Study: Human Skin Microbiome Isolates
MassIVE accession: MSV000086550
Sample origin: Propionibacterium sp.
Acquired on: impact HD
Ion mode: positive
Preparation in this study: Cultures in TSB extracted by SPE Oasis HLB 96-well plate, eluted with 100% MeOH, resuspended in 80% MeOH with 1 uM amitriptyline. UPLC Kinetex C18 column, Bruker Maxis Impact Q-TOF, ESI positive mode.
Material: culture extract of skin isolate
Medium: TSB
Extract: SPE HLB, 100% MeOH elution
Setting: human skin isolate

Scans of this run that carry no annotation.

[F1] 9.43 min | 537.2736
m/z 70.0298|23 84.0476|30 120.0530|19 129.0744|38 166.0630|19 169.1104|38 226.1374|35 245.1141|16 263.1241|100 389.2115|15.

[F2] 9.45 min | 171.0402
m/z 70.9223|7 88.8759|13 90.8713|100 90.9168|6 116.9420|9 126.8969|7 131.9029|21 148.9381|6 149.9157|10 150.9440|6.

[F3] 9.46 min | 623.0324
m/z 331.9435|13 393.9635|24 413.9695|15 415.9657|13 455.9821|23 475.9901|24 477.9852|40 540.0038|100 558.0147|31 623.0315|81.

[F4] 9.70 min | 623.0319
m/z 331.9430|13 393.9623|24 413.9708|17 415.9654|14 455.9822|22 475.9889|22 477.9847|38 540.0035|100 558.0154|32 623.0316|74.

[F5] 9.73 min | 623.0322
m/z 331.9432|13 393.9627|24 413.9691|18 415.9659|14 455.9821|22 475.9893|25 477.9845|39 540.0029|100 558.0141|32 623.0311|82.

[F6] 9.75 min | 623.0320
m/z 331.9431|14 393.9631|26 413.9704|15 415.9661|15 455.9821|22 475.9894|26 477.9848|41 540.0036|100 558.0146|34 623.0315|83.

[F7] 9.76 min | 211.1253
m/z 70.0296|94 86.0638|24 98.0293|78 114.0625|37 116.9834|19 138.1021|74 153.0421|21 154.0487|100 183.1269|36 211.1259|57.

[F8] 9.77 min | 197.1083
m/z 70.0303|48 72.9020|33 98.0290|54 98.9451|37 124.0837|49 132.9318|100 150.9449|77 154.0490|99 169.1095|35 197.1082|44.

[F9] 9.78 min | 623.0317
m/z 331.9433|14 393.9629|25 413.9696|14 415.9660|15 455.9831|20 475.9894|23 477.9852|37 540.0033|100 558.0145|34 623.0314|80.

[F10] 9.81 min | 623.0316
m/z 331.9430|14 393.9626|26 413.9709|16 415.9671|14 455.9822|21 475.9898|25 477.9854|38 540.0036|100 558.0152|33 623.0314|77.

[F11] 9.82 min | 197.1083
m/z 70.0303|50 98.0296|35 98.9444|22 124.0852|36 132.9309|42 141.1123|21 150.9439|48 154.0489|100 169.1110|32 197.1078|34.

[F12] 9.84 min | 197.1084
m/z 70.0297|33 98.0290|40 98.9450|21 124.0852|34 124.9915|21 132.9319|40 150.9439|35 154.0495|100 169.1095|26 197.1083|21.

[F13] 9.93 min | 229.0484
m/z 104.9822|40 106.9786|41 116.9836|52 122.9946|60 124.9912|100 134.9973|98 136.9930|60 155.0056|32 161.0153|37 209.0397|29.

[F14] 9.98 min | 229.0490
m/z 104.9827|34 106.9788|31 116.9843|38 122.9960|85 124.9914|77 134.9970|100 136.9929|57 155.0042|28 161.0152|28 209.0406|44.

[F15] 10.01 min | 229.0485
m/z 106.9786|26 116.9845|29 122.9952|83 124.9917|82 134.9974|100 136.9930|33 155.0049|34 161.0147|22 173.0159|21 209.0417|20.
